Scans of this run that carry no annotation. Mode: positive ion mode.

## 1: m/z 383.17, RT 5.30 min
133.1009 400 / 145.1014 433 / 157.1015 401 / 161.0960 392 / 171.1171 406 / 173.0963 365 / 187.1116 382 / 199.1113 392 / 203.1072 404 / 215.1069 420 / 217.1219 377 / 231.1376 407 / 241.1233 438 / 245.1169 389 / 255.1385 464 / 259.1321 555 / 273.1483 649 / 287.1275 443 / 291.1220 358 / 301.1425 999 / 319.1172 364 / 319.1541 933 / 329.1379 598 / 347.1500 965 / 348.1505 359 / 365.1588 880 / 366.1596 394 / 383.1669 572

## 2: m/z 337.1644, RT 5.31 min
133.1015 127 / 145.1012 155 / 157.1011 175 / 159.1171 190 / 161.0964 149 / 171.1168 155 / 185.1322 128 / 187.1119 136 / 199.1114 139 / 201.1279 132 / 203.1065 177 / 213.1274 157 / 217.1225 177 / 227.1436 129 / 231.1013 177 / 231.1378 198 / 245.1174 141 / 245.1539 161 / 255.1382 205 / 259.1320 186 / 273.1122 173 / 273.1483 331 / 291.1227 197 / 291.1595 142 / 301.1429 261 / 319.1172 283 / 319.1549 424 / 337.1642 999

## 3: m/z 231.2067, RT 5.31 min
89.0711 199 / 111.1169 167 / 128.1434 999 / 143.1432 100 / 160.1698 74 / 170.1541 449 / 182.1541 75 / 185.1080 56 / 199.1806 486 / 213.1028 45 / 231.2070 448

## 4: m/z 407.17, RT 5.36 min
119.0856 96 / 171.1169 127 / 173.0958 115 / 199.1121 116 / 211.1127 115 / 225.1277 104 / 241.1229 105 / 255.1386 132 / 269.1531 104 / 279.1365 94 / 283.1327 138 / 287.1276 93 / 297.1477 172 / 301.1425 107 / 315.1592 167 / 325.1435 211 / 329.1386 135 / 343.1183 104 / 343.1546 287 / 361.1270 110 / 361.1653 174 / 371.1477 220 / 371.1903 121 / 375.1507 105 / 389.1218 102 / 389.1605 422 / 389.2002 109 / 407.1687 999

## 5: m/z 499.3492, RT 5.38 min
83.0856 43 / 96.0810 181 / 100.1122 174 / 107.0858 42 / 109.0651 45 / 111.0441 95 / 114.0915 392 / 128.0706 171 / 129.0911 336 / 140.0705 52 / 178.1226 50 / 182.1542 245 / 206.1181 179 / 209.1652 165 / 210.1491 999 / 224.1287 283 / 227.1762 144 / 228.1599 146 / 244.2020 258 / 256.1547 292 / 336.2274 98 / 337.2126 238 / 354.2396 175 / 355.2601 161 / 372.2859 197 / 481.3362 118 / 482.3210 310 / 499.3491 719

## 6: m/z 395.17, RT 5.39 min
109.0648 159 / 119.0855 162 / 157.1015 231 / 171.1170 210 / 173.0960 170 / 187.1125 171 / 189.0916 176 / 215.1070 203 / 225.1270 163 / 229.1222 218 / 243.1383 293 / 257.1171 183 / 257.1536 163 / 267.1377 216 / 271.1321 257 / 285.1117 164 / 285.1477 332 / 289.1425 224 / 299.1270 194 / 303.1584 203 / 313.1423 457 / 331.1538 508 / 341.1378 283 / 349.1665 210 / 359.1486 459 / 377.1192 169 / 377.1598 591 / 395.1680 999

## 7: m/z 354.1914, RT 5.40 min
100.0758 66 / 133.1012 47 / 173.0964 107 / 175.1120 128 / 195.1498 55 / 201.0916 48 / 213.1278 71 / 215.1432 48 / 219.1013 50 / 223.1445 79 / 231.1382 63 / 241.1223 55 / 255.1377 132 / 257.1537 84 / 259.1330 134 / 273.1485 173 / 275.1641 201 / 277.1428 63 / 283.1326 114 / 291.1223 59 / 291.1587 88 / 301.1431 261 / 319.1173 77 / 319.1538 299 / 336.1479 61 / 337.1285 90 / 337.1646 999 / 354.1952 113

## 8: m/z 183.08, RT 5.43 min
95.0855 41 / 98.9843 999 / 113.9638 154 / 123.0805 55 / 127.0156 415 / 155.0470 130 / 165.0549 130

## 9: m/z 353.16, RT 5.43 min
107.0858 171 / 109.0652 170 / 119.0854 166 / 123.0806 165 / 133.1014 178 / 135.0808 170 / 145.1015 186 / 157.1010 180 / 159.1172 203 / 173.0966 172 / 187.1117 238 / 189.0912 190 / 201.1275 221 / 203.1066 187 / 215.1075 184 / 229.1227 311 / 243.1381 369 / 247.1321 180 / 257.1180 184 / 261.1488 238 / 271.1328 398 / 275.1281 243 / 289.1431 725 / 307.1535 257 / 317.1387 600 / 317.1753 167 / 335.1488 650 / 353.1573 999

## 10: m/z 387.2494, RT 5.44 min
100.1122 205 / 111.0441 91 / 128.0707 100 / 140.0707 54 / 182.1542 269 / 210.1492 999 / 227.1758 74 / 228.1597 171 / 242.1755 174 / 259.2017 45 / 337.2122 258 / 355.2228 75 / 369.2392 216 / 387.2487 107

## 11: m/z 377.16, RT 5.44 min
157.1012 72 / 161.0960 76 / 171.1172 89 / 173.0962 67 / 183.1166 66 / 185.0966 69 / 197.1328 74 / 199.1127 74 / 215.1074 72 / 225.1288 77 / 229.1229 74 / 239.1428 68 / 243.1381 65 / 253.1222 70 / 267.1375 112 / 271.1322 110 / 285.1487 94 / 295.1322 109 / 299.1281 68 / 313.1430 218 / 313.1792 70 / 331.1541 158 / 341.1389 157 / 341.1765 70 / 359.1108 83 / 359.1496 299 / 359.1874 121 / 377.1584 999

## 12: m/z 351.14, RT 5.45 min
107.0855 154 / 145.1012 137 / 157.1016 146 / 159.1169 157 / 161.0961 130 / 171.1170 135 / 185.1325 138 / 199.1117 140 / 203.1063 136 / 213.1277 151 / 217.1224 186 / 227.1074 144 / 231.1389 135 / 241.1223 210 / 245.1169 201 / 259.1322 231 / 269.1185 156 / 269.1520 139 / 273.1470 135 / 287.1276 353 / 287.1636 281 / 305.1384 273 / 305.1746 160 / 315.1219 211 / 315.1587 298 / 333.1330 430 / 333.1699 352 / 351.1426 999

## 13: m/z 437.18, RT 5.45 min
109.0649 201 / 119.0858 162 / 121.1013 184 / 131.0856 171 / 133.1014 163 / 147.0804 160 / 157.1012 169 / 171.1171 163 / 173.0960 198 / 210.1496 216 / 217.1229 173 / 225.1278 161 / 227.1068 163 / 267.1383 194 / 271.1327 155 / 295.1324 187 / 313.1433 246 / 327.1592 265 / 331.1540 166 / 345.1690 166 / 355.1551 312 / 373.1660 403 / 391.1808 227 / 401.1575 408 / 405.1544 173 / 419.1292 200 / 419.1711 467 / 437.1821 999

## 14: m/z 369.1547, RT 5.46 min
107.0856 355 / 145.1017 374 / 159.1173 329 / 161.0964 360 / 163.0748 317 / 171.1168 323 / 173.0963 348 / 199.1127 348 / 203.1063 479 / 217.1219 410 / 231.1385 474 / 241.1229 395 / 243.1375 317 / 245.1175 480 / 259.1334 592 / 273.1121 375 / 277.1433 357 / 287.1274 731 / 287.1627 386 / 305.1387 999 / 315.1280 328 / 315.1533 319 / 323.1471 417 / 324.2362 527 / 333.1327 707 / 333.1704 376 / 334.1347 351 / 351.1439 845

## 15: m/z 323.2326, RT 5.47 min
79.0545 46 / 81.0701 84 / 93.0700 69 / 95.0856 75 / 98.0965 204 / 105.0700 80 / 107.0856 67 / 110.0965 52 / 119.0856 85 / 133.1012 76 / 135.1170 52 / 145.1014 51 / 161.1326 230 / 167.1432 58 / 178.1591 220 / 179.1430 56 / 196.1697 197 / 217.1226 57 / 231.1381 66 / 259.1326 84 / 277.1433 52 / 287.1276 64 / 287.1630 47 / 288.1958 44 / 305.1373 105 / 305.1750 49 / 305.2218 514 / 323.2328 999

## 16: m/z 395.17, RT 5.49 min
107.0853 176 / 119.0856 168 / 157.1012 157 / 171.1167 161 / 173.0956 167 / 197.1322 164 / 203.1062 177 / 215.1073 167 / 225.1282 204 / 229.1222 200 / 239.1444 155 / 243.1375 220 / 257.1172 189 / 271.1326 268 / 285.1483 302 / 289.1430 193 / 299.1272 178 / 303.1581 229 / 313.1430 358 / 317.1387 209 / 331.1176 162 / 331.1539 584 / 341.1381 221 / 349.1277 171 / 349.1664 240 / 359.1490 410 / 377.1592 679 / 395.1680 999

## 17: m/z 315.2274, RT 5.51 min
114.0915 999 / 129.0910 54 / 146.1177 115 / 242.1752 151 / 259.2018 51 / 315.2287 203

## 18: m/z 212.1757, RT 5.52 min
152.1435 404 / 170.1540 999 / 212.1758 847

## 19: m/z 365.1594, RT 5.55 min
109.0649 122 / 119.0855 128 / 133.1014 126 / 135.0809 126 / 145.1011 142 / 157.1009 134 / 159.1170 124 / 171.1171 178 / 173.0964 161 / 187.1122 130 / 199.1117 125 / 217.1222 133 / 227.1416 118 / 241.1224 180 / 243.1373 126 / 255.1379 194 / 259.1327 150 / 273.1483 196 / 283.1321 204 / 287.1275 145 / 301.1429 391 / 301.1792 141 / 319.1542 269 / 329.1376 294 / 329.1743 182 / 347.1490 529 / 347.1862 202 / 365.1576 999

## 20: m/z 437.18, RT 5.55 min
109.0649 108 / 119.0854 112 / 121.1012 136 / 133.1014 107 / 135.0810 138 / 157.1015 132 / 161.0963 133 / 199.1117 104 / 201.0910 120 / 203.1065 107 / 225.1276 118 / 227.1075 109 / 267.1390 116 / 285.1478 108 / 295.1322 131 / 309.1473 165 / 313.1429 198 / 327.1591 199 / 341.1386 131 / 355.1536 219 / 355.1912 120 / 359.1496 109 / 373.1647 297 / 383.1463 166 / 391.1796 144 / 401.1582 280 / 419.1694 418 / 437.1808 999

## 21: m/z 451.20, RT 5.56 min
107.0856 248 / 109.0648 243 / 119.0855 229 / 123.0807 186 / 145.1012 185 / 157.1013 196 / 173.0961 226 / 177.0909 198 / 183.1175 192 / 189.0912 244 / 197.1326 192 / 281.1529 196 / 313.1430 203 / 323.1275 209 / 327.1236 197 / 341.1759 219 / 355.1551 218 / 369.1324 181 / 369.1714 405 / 387.1376 274 / 387.1855 287 / 405.1521 189 / 415.1333 181 / 415.1810 359 / 433.1414 233 / 433.1942 482 / 447.3480 224 / 451.2061 999

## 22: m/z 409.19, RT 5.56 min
107.0855 330 / 119.0858 446 / 173.0962 345 / 199.1121 305 / 229.1227 358 / 239.1434 327 / 243.1386 319 / 253.1235 320 / 267.1374 320 / 271.1326 362 / 281.1526 338 / 285.1482 426 / 299.1272 398 / 299.1630 468 / 303.1217 316 / 303.1581 369 / 327.1223 391 / 327.1587 467 / 331.1552 344 / 345.1328 677 / 345.1697 620 / 355.1542 337 / 363.1430 428 / 373.1278 385 / 373.1657 667 / 391.1294 601 / 391.1694 344 / 391.2050 999

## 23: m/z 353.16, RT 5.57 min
105.0697 168 / 107.0854 183 / 135.0803 208 / 145.1012 172 / 171.1170 251 / 173.0968 209 / 175.1109 179 / 177.0916 181 / 187.1119 261 / 191.1072 179 / 201.1266 241 / 203.1068 174 / 215.1074 212 / 229.1221 326 / 233.1166 193 / 243.1385 320 / 247.1332 242 / 257.1168 167 / 261.1132 187 / 261.1478 243 / 271.1326 391 / 275.1272 212 / 289.1433 536 / 307.1537 263 / 317.1381 408 / 317.1747 215 / 335.1490 587 / 353.1578 999

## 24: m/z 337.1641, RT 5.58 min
107.0854 116 / 119.0855 136 / 145.1010 142 / 157.1018 128 / 159.1174 129 / 171.1166 161 / 185.1323 152 / 187.1112 141 / 199.1117 153 / 203.1063 137 / 213.1275 146 / 217.1227 162 / 227.1426 140 / 231.1378 190 / 236.1405 128 / 245.1164 150 / 245.1537 121 / 255.1377 202 / 259.1324 160 / 273.1128 125 / 273.1485 360 / 283.1318 119 / 291.1226 160 / 291.1590 203 / 301.1427 365 / 319.1170 208 / 319.1537 434 / 337.1634 999

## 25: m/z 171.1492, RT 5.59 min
83.0857 113 / 89.0710 705 / 171.1492 999

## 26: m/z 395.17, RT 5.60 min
147.0808 159 / 157.1014 210 / 170.0366 380 / 173.0962 213 / 187.1119 161 / 203.1062 181 / 225.1280 196 / 229.1219 229 / 239.1425 174 / 243.1377 217 / 257.1174 164 / 257.1527 158 / 267.1387 161 / 271.1325 240 / 285.1479 329 / 289.1428 197 / 303.1227 171 / 303.1587 187 / 313.1428 447 / 317.1382 193 / 331.1538 427 / 341.1385 250 / 349.1273 155 / 349.1653 255 / 359.1493 452 / 377.1129 165 / 377.1595 615 / 395.1682 999

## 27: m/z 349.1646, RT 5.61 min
119.0859 106 / 157.1010 137 / 159.1171 146 / 161.0959 125 / 171.1170 151 / 183.1166 112 / 187.1118 130 / 197.1328 103 / 215.1065 103 / 225.1284 102 / 229.1224 168 / 239.1433 201 / 243.1374 186 / 257.1163 120 / 257.1527 210 / 267.1388 142 / 271.1333 156 / 285.1162 112 / 285.1490 362 / 287.1635 110 / 289.1440 124 / 303.1234 140 / 303.1595 235 / 313.1439 210 / 313.1801 110 / 331.1179 187 / 331.1552 522 / 349.1644 999

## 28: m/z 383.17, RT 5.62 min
107.0854 335 / 109.0648 339 / 119.0857 349 / 145.1016 369 / 157.1008 354 / 159.1171 414 / 161.0967 361 / 187.1120 389 / 189.0908 404 / 203.1071 417 / 213.1274 420 / 217.1225 382 / 227.1082 357 / 231.1381 439 / 241.1236 395 / 255.1377 527 / 257.1539 347 / 259.1326 492 / 273.1480 640 / 287.1276 407 / 301.1425 763 / 305.1378 474 / 319.1539 999 / 329.1379 422 / 347.1491 774 / 365.1602 902 / 366.1610 365 / 383.1666 647

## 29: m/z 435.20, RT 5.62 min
107.0857 396 / 119.0859 374 / 123.0804 378 / 135.0805 359 / 157.1012 396 / 161.0964 333 / 171.1172 332 / 209.1321 343 / 283.1326 378 / 283.1687 404 / 297.1482 337 / 311.1267 385 / 311.1630 408 / 315.1588 359 / 325.1426 527 / 329.1386 384 / 343.1544 479 / 353.1384 403 / 371.1465 645 / 371.1901 532 / 373.1648 342 / 375.1447 373 / 389.1576 564 / 399.1434 371 / 399.1870 527 / 403.1362 343 / 417.1465 999 / 417.1956 580

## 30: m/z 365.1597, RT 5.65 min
107.0855 115 / 109.0648 115 / 145.1016 129 / 157.1017 115 / 171.1167 150 / 189.0910 108 / 199.1114 138 / 213.1276 153 / 217.1229 115 / 227.1434 118 / 229.1226 113 / 241.1221 146 / 245.1169 111 / 255.1380 243 / 257.1532 134 / 259.1333 184 / 273.1484 191 / 283.1328 217 / 283.1681 121 / 287.1281 149 / 301.1428 366 / 301.1792 131 / 319.1536 261 / 329.1380 221 / 329.1746 193 / 347.1495 419 / 347.1857 167 / 365.1575 999

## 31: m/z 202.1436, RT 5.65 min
79.0544 57 / 83.0857 99 / 93.0699 42 / 97.1012 312 / 107.0855 280 / 124.1121 83 / 125.0961 468 / 135.0804 243 / 142.1227 131 / 152.1070 100 / 153.0910 209 / 170.1176 999

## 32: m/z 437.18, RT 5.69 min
81.0700 107 / 107.0856 106 / 109.0648 139 / 123.0805 135 / 135.0801 107 / 161.0960 121 / 173.0961 116 / 185.1324 114 / 187.1115 107 / 225.1272 113 / 267.1374 110 / 271.1332 112 / 285.1484 133 / 295.1323 108 / 299.1270 130 / 299.1645 107 / 309.1498 154 / 313.1432 182 / 327.1592 164 / 341.1387 120 / 355.1536 216 / 359.1493 112 / 373.1645 265 / 383.1488 115 / 401.1555 270 / 401.1984 107 / 419.1681 344 / 437.1786 999

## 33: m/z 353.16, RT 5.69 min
107.0856 219 / 119.0856 181 / 145.1013 215 / 157.1015 199 / 159.1168 267 / 161.0963 213 / 171.1166 201 / 173.0960 233 / 175.1118 198 / 185.1322 182 / 187.1118 238 / 191.1069 195 / 201.1268 220 / 215.1426 186 / 229.1220 346 / 243.1380 406 / 261.1475 249 / 271.1329 374 / 275.1277 234 / 289.1430 564 / 293.1381 183 / 299.1271 204 / 307.1536 371 / 317.1381 458 / 317.1748 239 / 335.1488 776 / 335.1851 248 / 353.1574 999

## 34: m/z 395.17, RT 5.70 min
93.0699 154 / 109.0649 170 / 119.0856 163 / 135.0806 199 / 151.0755 227 / 159.1170 171 / 171.1166 168 / 173.0963 181 / 203.1064 161 / 215.1075 158 / 229.1223 206 / 243.1378 207 / 257.1176 208 / 257.1536 188 / 271.1325 259 / 285.1483 300 / 289.1428 175 / 303.1584 249 / 313.1428 325 / 315.1570 161 / 317.1388 168 / 331.1540 523 / 341.1384 259 / 349.1647 207 / 359.1491 360 / 377.1590 689 / 377.2010 198 / 395.1676 999

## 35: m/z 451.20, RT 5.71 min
83.0493 261 / 97.0649 224 / 105.0698 211 / 107.0855 247 / 119.0858 211 / 123.0804 275 / 157.1009 240 / 161.0959 233 / 173.0961 257 / 189.0907 217 / 239.1431 255 / 241.1224 242 / 281.1530 214 / 283.1321 226 / 299.1632 216 / 309.1477 227 / 327.1588 235 / 341.1386 258 / 355.1544 226 / 369.1701 417 / 387.1411 233 / 387.1794 312 / 397.1644 261 / 415.1770 384 / 433.1407 279 / 433.1918 574 / 447.3458 281 / 451.2050 999

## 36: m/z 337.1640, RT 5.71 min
107.0855 130 / 119.0857 127 / 145.1014 161 / 157.1009 172 / 159.1171 152 / 171.1177 135 / 173.0956 155 / 175.1115 130 / 185.0966 122 / 185.1327 119 / 189.0909 131 / 191.1071 125 / 203.1063 157 / 213.1278 150 / 227.1438 137 / 231.1382 225 / 245.1160 151 / 245.1540 174 / 255.1377 172 / 259.1323 211 / 273.1484 337 / 277.1438 131 / 291.1229 117 / 291.1587 216 / 301.1427 312 / 319.1167 250 / 319.1538 539 / 337.1634 999

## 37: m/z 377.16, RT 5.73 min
107.0854 60 / 109.0649 53 / 119.0855 52 / 157.1010 54 / 171.1169 52 / 183.1169 61 / 197.1319 57 / 199.1115 49 / 211.1123 54 / 225.1276 72 / 239.1431 54 / 243.1378 55 / 253.1214 65 / 257.1536 52 / 267.1377 63 / 271.1317 68 / 285.1482 87 / 295.1321 63 / 295.1687 54 / 299.1273 65 / 313.1426 149 / 313.1788 77 / 331.1542 128 / 341.1376 82 / 341.1740 58 / 359.1483 224 / 359.1859 86 / 377.1575 999

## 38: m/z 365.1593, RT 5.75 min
107.0855 155 / 119.0856 138 / 157.1013 172 / 161.0964 138 / 171.1170 176 / 173.0963 155 / 199.1117 152 / 213.1277 158 / 227.1428 148 / 231.1370 138 / 241.1219 175 / 245.1167 151 / 255.1373 257 / 257.1544 143 / 259.1328 192 / 273.1488 216 / 283.1324 266 / 283.1687 136 / 287.1276 159 / 287.1643 141 / 301.1430 452 / 301.1795 193 / 319.1539 358 / 329.1379 350 / 329.1745 179 / 347.1490 510 / 347.1869 261 / 365.1581 999

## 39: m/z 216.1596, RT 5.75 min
85.0650 52 / 88.1122 126 / 170.1540 999 / 198.1488 938

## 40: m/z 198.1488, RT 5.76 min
85.0649 43 / 86.0601 55 / 88.1122 110 / 114.0551 52 / 152.1431 57 / 170.1541 999 / 180.1380 50 / 198.1488 258

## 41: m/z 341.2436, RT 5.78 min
96.0810 77 / 107.0857 45 / 114.0915 109 / 119.0858 61 / 121.1010 52 / 126.0912 81 / 132.1023 45 / 133.1010 78 / 135.0807 40 / 147.1170 43 / 157.1017 45 / 175.1110 56 / 177.0916 48 / 189.0914 43 / 192.1382 440 / 209.1647 218 / 210.1490 999 / 217.1227 61 / 231.1374 59 / 245.1180 43 / 259.1335 78 / 263.1271 64 / 277.1446 67 / 305.1386 81 / 306.1410 49 / 323.1496 93 / 323.2335 57 / 341.2443 476

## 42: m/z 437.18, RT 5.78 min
107.0855 119 / 119.0853 107 / 123.0805 119 / 135.0803 146 / 161.0965 111 / 189.0911 115 / 199.1114 117 / 211.1113 108 / 213.1274 105 / 225.1281 110 / 241.1228 104 / 267.1377 128 / 281.1526 113 / 285.1476 117 / 313.1429 125 / 327.1586 214 / 341.1382 133 / 345.1718 113 / 355.1538 251 / 359.1487 132 / 373.1647 214 / 373.2026 116 / 377.1617 105 / 383.1447 145 / 391.1774 175 / 401.1576 273 / 419.1696 366 / 437.1761 999

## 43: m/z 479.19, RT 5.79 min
83.0492 108 / 93.0700 110 / 95.0492 187 / 97.0651 109 / 105.0701 98 / 107.0855 230 / 109.0648 203 / 121.0648 102 / 121.1011 166 / 133.1018 150 / 135.0804 214 / 145.1007 102 / 157.1016 178 / 159.0805 209 / 159.1170 183 / 173.0955 168 / 211.1118 107 / 215.1067 98 / 227.1069 102 / 241.1223 110 / 281.1511 185 / 337.1414 150 / 383.1474 106 / 397.1641 215 / 415.1748 212 / 443.1644 167 / 461.1799 307 / 479.1860 999

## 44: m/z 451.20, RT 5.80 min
93.0699 193 / 95.0857 200 / 107.0854 202 / 109.0650 215 / 119.0858 195 / 123.0807 198 / 133.1013 218 / 161.0963 222 / 173.0962 180 / 189.0913 173 / 229.1216 191 / 267.1374 214 / 269.1535 189 / 309.1484 186 / 323.1640 214 / 327.1590 198 / 341.1741 198 / 359.1494 186 / 369.1711 310 / 373.1658 181 / 387.1422 205 / 387.1832 354 / 405.1929 197 / 415.1734 303 / 433.1442 252 / 433.1934 376 / 447.3468 229 / 451.2036 999

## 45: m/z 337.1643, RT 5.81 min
119.0858 142 / 121.1014 135 / 133.1012 151 / 145.1013 189 / 149.0965 144 / 157.1012 145 / 159.1171 170 / 161.0962 156 / 171.1172 206 / 177.0911 138 / 185.1325 149 / 199.1126 138 / 203.1069 190 / 213.1279 164 / 217.1217 197 / 227.1431 141 / 231.1380 201 / 245.1540 210 / 255.1382 225 / 259.1319 155 / 273.1131 136 / 273.1486 455 / 277.1438 134 / 291.1588 237 / 301.1431 327 / 319.1164 240 / 319.1539 600 / 337.1632 999

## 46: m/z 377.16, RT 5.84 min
119.0853 53 / 145.1012 56 / 171.1167 64 / 197.1324 56 / 201.1272 53 / 213.1267 56 / 225.1273 87 / 229.1226 57 / 239.1434 60 / 243.1377 52 / 253.1225 62 / 257.1532 57 / 267.1380 74 / 271.1323 82 / 285.1483 107 / 295.1320 81 / 295.1678 64 / 299.1273 80 / 313.1428 165 / 313.1793 67 / 315.1569 52 / 331.1538 145 / 331.1916 53 / 341.1389 106 / 341.1752 76 / 359.1487 251 / 359.1862 118 / 377.1576 999

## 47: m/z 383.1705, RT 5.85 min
109.0651 166 / 119.0856 176 / 123.0804 217 / 149.0962 168 / 161.0964 187 / 173.0959 185 / 187.1122 166 / 189.0904 188 / 191.1066 265 / 219.1019 179 / 231.1389 195 / 241.1226 180 / 255.1373 189 / 259.1324 247 / 273.1485 366 / 283.1325 166 / 287.1269 180 / 301.1429 395 / 305.1386 193 / 319.1543 493 / 329.1382 196 / 337.1655 229 / 347.1493 319 / 347.1902 204 / 348.1501 204 / 365.1589 511 / 366.1617 170 / 383.1678 999

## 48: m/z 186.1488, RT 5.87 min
81.0702 58 / 84.9598 43 / 91.0543 202 / 93.0700 197 / 95.0856 673 / 100.0756 49 / 109.1012 800 / 112.1120 48 / 119.0855 469 / 134.0965 134 / 136.1120 94 / 137.0961 962 / 154.1227 338 / 186.1489 999

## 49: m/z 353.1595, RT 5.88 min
109.0649 183 / 119.0858 213 / 133.1012 179 / 145.1012 173 / 157.1014 194 / 159.1169 239 / 171.1163 197 / 173.0967 228 / 173.1322 222 / 187.1124 234 / 189.0912 182 / 191.1066 216 / 201.1269 228 / 219.1008 175 / 225.1282 183 / 229.1221 298 / 243.1382 354 / 247.1320 226 / 261.1482 232 / 271.1324 411 / 275.1276 263 / 289.1434 595 / 307.1534 345 / 317.1379 434 / 317.1752 239 / 335.1487 624 / 335.1852 268 / 353.1575 999

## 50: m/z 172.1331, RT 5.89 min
81.0701 51 / 83.0857 51 / 95.0856 69 / 109.1013 999 / 119.0856 83 / 130.9665 57 / 137.0963 56 / 148.9773 116 / 155.1068 170

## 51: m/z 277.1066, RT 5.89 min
121.0284 999 / 121.0647 70 / 123.0440 188 / 135.0804 120 / 161.0964 42 / 171.0805 64 / 183.0653 121 / 189.0911 167 / 213.0912 69 / 217.0858 367 / 217.1225 40 / 231.1017 197 / 259.0963 229 / 277.1053 160

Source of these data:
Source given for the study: environmental samples
Acquired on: Q Exactive
Setting: coral reef
Extract: PPL solid phase extraction
Material: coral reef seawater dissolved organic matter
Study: Coral Reef DOM - HRAMP
MassIVE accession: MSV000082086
